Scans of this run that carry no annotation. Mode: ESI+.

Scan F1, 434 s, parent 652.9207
strong (>30%): 551.1975 552.1731
medium (5-30%): 281.0049 553.1621 608.2948

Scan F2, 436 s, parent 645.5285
strong (>30%): 419.1124 479.1325 585.2938 617.3735 626.2756 627.3112
medium (5-30%): 420.1168 463.0876 465.0169 480.0771 500.2183 504.1960 582.1560 599.1639 603.2274 608.2684 614.3494 618.2974 620.3708 625.2037 628.3311 629.3716

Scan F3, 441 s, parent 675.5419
strong (>30%): 631.3398 657.3121 658.3108
medium (5-30%): 515.0891 528.1930 585.2925 586.3793 603.3101 611.4028 612.3674 613.3065 614.3100 615.1929 629.3467 630.4760 632.3420 639.3378 644.2338 647.3973 655.3524 656.3309 659.3001

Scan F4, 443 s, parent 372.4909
strong (>30%): 184.0381 344.0721 354.0162
medium (5-30%): 126.0676 144.0225 187.9839 200.0164 211.0654 304.0222 324.0684 336.0479 345.0424 355.0345
weak (<5%): 173.0786 184.9926 187.0686 201.0722 210.0123 285.0675 328.1046 329.9953 342.0549

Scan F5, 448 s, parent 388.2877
strong (>30%): 219.0331
medium (5-30%): 139.9552 177.0648 187.9442 220.0649 245.0414 360.0066 370.0268
weak (<5%): 183.9916 342.0279

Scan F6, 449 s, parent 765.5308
strong (>30%): 393.9911
medium (5-30%): 295.9681 392.0192 395.0135
weak (<5%): 325.9583 391.0950 393.1694

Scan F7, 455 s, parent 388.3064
strong (>30%): 219.0802
medium (5-30%): 177.0477 183.9871 187.9448 220.0429 245.0308 342.0305 360.0645 370.0092 371.0710
weak (<5%): 139.9667 343.0370 352.0374

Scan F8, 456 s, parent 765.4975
strong (>30%): 393.9885
medium (5-30%): 377.0519 377.9820 386.8041 393.0392 394.9854 410.0012 578.4757 633.3346 664.5230 669.1157 676.1028 704.3983 705.2145 706.4113 715.2982 719.0830 740.2118 744.9733 745.2662 745.9963 747.2928

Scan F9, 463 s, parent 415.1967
strong (>30%): 119.0537
medium (5-30%): 120.0595 127.0072 133.0120 246.9758 258.9269 276.9529 278.9042 294.9400 396.9750
weak (<5%): 115.0701 295.9309

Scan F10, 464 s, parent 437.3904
strong (>30%): 302.9534
medium (5-30%): 228.9497 284.9412 303.9993 377.0112 405.9859 409.0107 418.0415 420.0256
weak (<5%): 201.0768 261.0692 314.0697 392.1111 411.7539 416.9283 419.0422

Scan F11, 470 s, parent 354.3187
strong (>30%): 144.0113 211.0818 324.0334 336.0504
medium (5-30%): 155.0153 155.9077 198.9935 209.0218 212.0633 250.9910 251.1712 253.0355 260.9315 275.2717 276.9439 279.1200 304.9470 318.0094 319.0419 322.9906 325.0695 337.0490

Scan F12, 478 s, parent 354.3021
strong (>30%): 211.0572 324.0285 336.0266
medium (5-30%): 126.0644 144.0297 155.1163 199.0137 212.0440 251.0490 253.0677 279.0444 281.0330 292.0646 294.9860 296.0357 305.0294 308.0276 311.0521 318.0569 322.9866 325.0491 337.0212

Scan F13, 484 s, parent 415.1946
strong (>30%): 119.0787
medium (5-30%): 120.0688 133.0376 246.9211 276.9514 278.9986 294.9543 397.0319
weak (<5%): 117.0470 127.0556 151.0690 258.8969

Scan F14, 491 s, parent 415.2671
strong (>30%): 119.0533
medium (5-30%): 120.0959 127.0165 133.0296 277.0027 278.9963 294.9396 396.9997 398.0031
weak (<5%): 246.8923 251.0005

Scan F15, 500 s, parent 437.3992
strong (>30%): 302.9657
medium (5-30%): 303.9442 375.0684 377.1515 385.0596 402.0303 407.0070 407.9401 417.0622 420.0341
weak (<5%): 172.8662 230.1155 238.9899 291.0215 292.9699 329.1469 372.0865 396.8666 403.0589 404.0309 417.9149 419.0157

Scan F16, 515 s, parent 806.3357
strong (>30%): 391.9607
medium (5-30%): 333.9001 389.9763 393.0219 396.0673 411.9921 412.9575 414.0443 415.0661 437.0382 626.1912 670.0729 670.7100 741.2130 759.0562 759.9648 768.3071 773.3310 786.3719 787.1282 788.2516 788.4979

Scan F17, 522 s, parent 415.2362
strong (>30%): 119.0537
medium (5-30%): 117.0301 120.1442 127.0549 133.0189 246.9826 258.9521 276.9361 278.9626 294.9542 397.0114
weak (<5%): 398.0085

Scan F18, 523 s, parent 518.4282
strong (>30%): 470.9196 500.1775
medium (5-30%): 183.9669 469.9767 472.0004 472.8803 501.1643
weak (<5%): 381.7954 460.2142

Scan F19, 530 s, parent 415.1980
strong (>30%): 119.0518
medium (5-30%): 120.0906 127.0489 133.0064 246.9874 276.9326 278.9584 294.9223 397.0408
weak (<5%): 117.0307 150.9662 258.8931 395.0913

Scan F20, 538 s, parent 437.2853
strong (>30%): 302.9241 358.0123 376.1250
medium (5-30%): 170.0973 263.0269 276.9592 293.8817 297.9597 300.9678 302.0775 303.9969 317.0367 359.0208 376.9099 390.9762 395.8048 402.9905 405.8862 416.8769 418.0848 419.1297 433.9285

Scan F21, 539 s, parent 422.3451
strong (>30%): 386.0511 404.0440
medium (5-30%): 134.0547 175.1093 215.0935 225.0998 233.1693 243.0392 253.0502 289.0334 387.0542 390.0450 405.0236
weak (<5%): 203.0832 213.0842 271.0353 331.0227

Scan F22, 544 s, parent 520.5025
strong (>30%): 183.9876 502.2332
medium (5-30%): 503.2122
weak (<5%): 185.0022

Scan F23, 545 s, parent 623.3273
strong (>30%): 368.9968 423.0073 477.1037 495.0898 551.1527 569.1375
medium (5-30%): 350.9972 405.0154 424.1056 441.0230 442.0642 478.0437 496.1847 552.1512 570.1342 603.2411 604.1191
weak (<5%): 240.9926 294.9872 369.8820 574.9210 606.3390

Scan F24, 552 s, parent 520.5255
strong (>30%): 502.2148
medium (5-30%): 183.9972 503.1987

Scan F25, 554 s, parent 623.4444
strong (>30%): 227.0219 292.3030 368.9572 422.9726 477.0753 485.1940 495.0600 508.7721 523.1676 524.1349 551.1609 559.1154 568.9802 574.2882 576.0484 577.0464 578.1216 593.1951 605.1128 606.2751 612.5992 621.4022

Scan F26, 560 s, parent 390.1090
strong (>30%): 203.0905
medium (5-30%): 160.0177 161.0496 204.0571 213.0894 231.0595 317.9959 370.0245 371.9904
weak (<5%): 133.0877 147.0536 175.1112 232.0934 373.0179

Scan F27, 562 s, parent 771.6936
strong (>30%): 741.3917 742.3906
medium (5-30%): 412.0501 567.1245 579.2469 597.2570 685.3566 711.3448 712.3752 723.3600 739.3787 743.2943 751.3744 753.3679 754.4360
weak (<5%): 414.0087 509.1677 523.0890 566.2260 595.1576 713.3594 724.3007

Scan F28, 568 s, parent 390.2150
strong (>30%): 203.0421
medium (5-30%): 147.0274 159.9907 161.0542 204.0821 231.0644 372.0427
weak (<5%): 119.0732 175.0844

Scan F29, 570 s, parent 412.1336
strong (>30%): 133.9269 271.0302 382.0022 392.2176 393.1422
medium (5-30%): 134.9279 214.0730 218.9905 221.0047 227.0481 233.1111 266.1534 270.0184 278.8959 283.0580 297.0204 333.0297 336.0805 338.1134 352.0184 383.0129 394.1114

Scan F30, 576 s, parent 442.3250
strong (>30%): 211.9089 295.0482 423.0627
medium (5-30%): 164.9596 203.1448 210.9071 244.1194 265.9715 267.9249 270.9882 283.9930 292.9323 295.9832 303.0076 318.0985 379.9568 385.0349 396.9158 404.3690 411.1838 422.1095 424.2198

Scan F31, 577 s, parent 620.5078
strong (>30%): 603.3311
medium (5-30%): 277.0998 309.0563 320.9777 491.0747 559.1879 604.3519
weak (<5%): 264.9965 274.9930 375.8758 578.8365 600.1176 601.2073 602.2642

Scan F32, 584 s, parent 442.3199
strong (>30%): 295.0515 324.1731 325.1854 381.1115 423.2047 424.2255 425.1184
medium (5-30%): 160.9377 270.9874 275.0828 284.0051 313.0125 315.0310 377.1995 379.9479 383.0331 396.9647 405.1776 407.0934 408.1113 413.0152 422.1927

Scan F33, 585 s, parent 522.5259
strong (>30%): 183.9960 504.2031
medium (5-30%): 505.2019
weak (<5%): 184.9754

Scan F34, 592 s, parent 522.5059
strong (>30%): 184.0012 504.2183 505.1732
medium (5-30%): 476.0116 476.9628 491.0830 502.0777 503.0729
weak (<5%): 184.9871 203.0166 242.8656 354.9030 383.9115 385.9274 419.8646 447.9335 474.0609 484.1165 486.0592

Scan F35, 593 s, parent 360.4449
strong (>30%): 342.0463
medium (5-30%): 175.0966 177.0273 183.9917 324.2355 332.0719 333.0934 343.0697
weak (<5%): 155.9667 325.2644 341.1066

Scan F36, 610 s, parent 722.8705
strong (>30%): 705.3865
medium (5-30%): 291.1166 335.0558 661.3356 704.9042 706.3544
weak (<5%): 235.0761 247.0831 292.1212 299.0667 308.9995 397.0045 579.1545 617.3337 662.3914

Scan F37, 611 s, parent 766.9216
strong (>30%): 749.3898
medium (5-30%): 247.1004 291.1050 335.0533 661.3771 675.1417 705.3276 706.3140 750.4060
weak (<5%): 221.0013 235.0679 292.0961 309.0153 397.0255 426.9274 676.2276

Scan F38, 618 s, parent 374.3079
strong (>30%): 356.0472
medium (5-30%): 170.0296 175.0742 177.1244 200.0206 346.1136 347.1024 357.0115
weak (<5%): 184.0130 205.1094

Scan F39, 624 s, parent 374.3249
strong (>30%): 356.0512
medium (5-30%): 170.0168 175.0747 177.1348 199.9996 346.0634 347.0830 357.0597
weak (<5%): 144.0686 176.0736 184.0468

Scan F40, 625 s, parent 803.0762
strong (>30%): 429.9867 741.3523 770.3576 771.3519 772.3302 773.3525
medium (5-30%): 399.9570 426.9183 427.9859 430.9890 637.1953 638.1733 639.0986 715.3596 740.3429 742.3253 743.3148 745.3301 752.3774 753.3086 774.3069 783.3205

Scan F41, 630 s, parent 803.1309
strong (>30%): 770.3619 771.3146 772.2908 773.3165
medium (5-30%): 397.9278 400.0499 426.9788 427.9805 429.0079 429.9719 430.9875 637.1741 638.1967 715.3597 740.3646 741.3496 742.3476 743.3209 753.4193 774.3056 783.3414
weak (<5%): 785.3215

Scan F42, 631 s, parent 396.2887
strong (>30%): 209.8986 271.0339 366.0202
medium (5-30%): 121.0942 170.9812 191.9274 208.8688 210.9277 233.9959 244.9746 283.9283 291.0729 297.3355 325.0382 336.1635 347.9308 367.0211 368.0533 376.2526 377.1616 378.0041
weak (<5%): 310.0026

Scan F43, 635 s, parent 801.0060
strong (>30%): 770.3369 771.3089
medium (5-30%): 397.9678 426.9937 428.0053 637.1678 638.1958 740.3907 741.3456 742.3188 752.3328 753.3037 768.4128 769.4812 772.3628 783.3754
weak (<5%): 425.9903 608.2145 624.1651 626.1781

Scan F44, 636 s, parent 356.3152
strong (>30%): 301.9985 314.0193
medium (5-30%): 141.9547 144.9826 156.0166 157.0871 184.0371 187.0070 210.9874 213.0793 225.0694 239.0247 248.0801 253.0800 255.1026 259.9822 263.0791 281.0248 283.0245 287.9593 300.0427 326.0392

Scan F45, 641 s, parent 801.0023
strong (>30%): 770.3095 771.3071
medium (5-30%): 426.9883 428.0048 608.1462 637.1746 638.1497 740.3665 741.3877 742.3609 752.3365 753.3080 768.3892 769.4326 772.3339 783.3822
weak (<5%): 428.9635 597.1774 607.1594 624.0994 626.1503 639.2025

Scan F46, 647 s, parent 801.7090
strong (>30%): 637.1611 638.1725 770.3458 771.3199
medium (5-30%): 426.9823 427.9908 429.0027 608.1286 624.1585 626.1307 639.1642 741.3533 742.3280 752.3339 753.3922 769.3519 772.2894 782.3586 785.3519
weak (<5%): 609.2349 640.2245 740.2707

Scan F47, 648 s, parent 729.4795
strong (>30%): 656.3093 657.3276 699.3498
medium (5-30%): 353.0048 354.0336 355.0295 374.0804 375.0166 431.9512 625.2942 626.2734 654.3180 655.2385 671.2493 682.2871 695.4938 697.2490 698.2787 700.3580 710.3757 711.4392 727.3924

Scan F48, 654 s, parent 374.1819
strong (>30%): 356.0523
medium (5-30%): 170.0235 175.0865 177.0904 200.0103 344.0744 346.0704 347.0928 353.9989 357.0478
weak (<5%): 144.0230 183.9910 205.1284 326.0191

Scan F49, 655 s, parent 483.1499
strong (>30%): 423.0940 465.1538 466.1532
medium (5-30%): 283.0465 355.0056 383.1054 384.1146 395.0779 424.0900 437.1295 442.0208 443.0123 452.9289 460.0043 463.1619 464.4594
weak (<5%): 325.1365 362.0854 444.9897 449.1116 451.0317 467.2288

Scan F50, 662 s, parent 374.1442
strong (>30%): 346.0645 356.0588
medium (5-30%): 144.0308 170.0241 175.0823 177.0851 199.9934 344.0472 347.0519 354.0784 357.0406
weak (<5%): 184.0380 203.1072 205.0408 213.1040 326.0639 332.0570

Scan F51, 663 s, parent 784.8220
strong (>30%): 323.0969 484.1589 604.4425 721.3470 722.2949 723.4024 725.3276 753.3313 754.3630 755.3809 763.4360 764.5786 765.4314 766.5344 781.4983
medium (5-30%): 321.9901 439.1067 502.1919 709.4033 729.2685 751.4295 752.3043

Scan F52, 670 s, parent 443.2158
strong (>30%): 423.1504 424.1407 425.1136
medium (5-30%): 299.0416 303.0776 337.0079 379.2065 397.0915 405.0830 406.0742 407.1359 409.1388
weak (<5%): 260.9548 301.0115 321.0434 335.0964 353.1214 363.1498 381.0357 394.9313 411.0994 413.1290

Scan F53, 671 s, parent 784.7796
strong (>30%): 459.0699 489.0664 505.2411 604.3578 693.3898 694.3722 708.3965 709.3024 711.3868 727.2681 753.4122 764.2286 765.4567 766.3738 767.4413 779.6161
medium (5-30%): 599.3508 746.4913 752.3199 755.2895 763.4340 764.4641

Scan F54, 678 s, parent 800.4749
strong (>30%): 427.0038 637.1812 638.1582 770.3206
medium (5-30%): 397.0218 428.9963 590.1378 607.1684 608.1526 624.1802 626.1539 635.1413 636.2030 639.1046 652.1577 752.3097 753.3033 771.3340 781.3439 782.3517 783.2688 785.3616

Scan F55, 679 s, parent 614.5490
strong (>30%): 415.0595 597.3500
medium (5-30%): 220.0514 220.9825 271.0664 315.0731 327.1024 553.3923 594.3350 598.3851
weak (<5%): 177.0246 416.0142 509.2614

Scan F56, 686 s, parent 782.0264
strong (>30%): 323.1146 437.1372
medium (5-30%): 239.0294 253.0239 269.1310 281.0449 283.1242 295.1172 309.0955 324.1057 355.1039 381.0805 393.2342 395.0771 409.1611 438.1554 452.1438 683.5012 684.4353
weak (<5%): 337.1685 356.1318 503.3291

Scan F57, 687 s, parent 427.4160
strong (>30%): 409.1479
medium (5-30%): 267.0970 283.0739 285.0409 301.0164 303.0583 311.0715 320.9497 339.0757 381.1334 382.1418 391.1756 392.1074 407.0815 408.0824 410.1414
weak (<5%): 163.1090 199.0093 231.0516 265.1337 341.1476 378.9753

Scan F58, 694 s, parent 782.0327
strong (>30%): 323.1100 437.1432 438.1395
medium (5-30%): 283.0919 295.0766 324.0516 337.0969 355.0659 381.1149 393.1943 395.0711 452.2263 453.1649 503.3305 563.1334 597.3735 683.4926 721.4530 722.4521 761.4525 764.4136 779.5345

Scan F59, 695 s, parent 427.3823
strong (>30%): 409.1161
medium (5-30%): 267.0172 283.0197 285.0607 301.0436 311.0684 381.1585 391.1557 392.1202 395.1012 407.1497 408.1063 410.1256
weak (<5%): 239.0503 244.1599 255.0134 257.0611 325.1692 327.1154 339.0107 363.1009 382.1475

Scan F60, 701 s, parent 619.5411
strong (>30%): 601.2624 602.1862
medium (5-30%): 603.2032

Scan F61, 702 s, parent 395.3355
strong (>30%): 251.0547 269.0620 293.0384 311.0645 377.1428
medium (5-30%): 237.0739 241.0646 252.0498 253.0601 270.0378 271.0617 279.0797 283.1336 294.1081 307.1514 308.1205 312.0478 325.1092 326.1031 335.0708 375.1491 378.1355

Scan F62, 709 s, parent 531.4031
strong (>30%): 235.0415 242.9790 306.9406 396.9888 410.9613
medium (5-30%): 157.0628 199.0001 220.0343 236.0362 237.0802 260.9922 276.9485 278.9545 308.0274 397.9745 411.9559 513.1356
weak (<5%): 171.1086 176.9828 204.9885 294.9282 364.9707

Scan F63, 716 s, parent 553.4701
strong (>30%): 418.9633
medium (5-30%): 238.9901 285.0198 313.1213 396.0253 419.9788 449.0844 466.0227 468.0218 515.1570 523.0236 532.8596 534.1808 535.1719 536.2932
weak (<5%): 245.0804 309.1782 336.1335 421.0575 474.7722 520.8041 536.1081

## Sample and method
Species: Fungi
MS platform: amaZon X
Preparation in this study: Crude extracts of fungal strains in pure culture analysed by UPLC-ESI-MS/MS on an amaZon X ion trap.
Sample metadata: material: crude extract of pure fungal culture; method: UPLC-ESI-MS/MS, amaZon X; setting: root endosphere isolate
Project: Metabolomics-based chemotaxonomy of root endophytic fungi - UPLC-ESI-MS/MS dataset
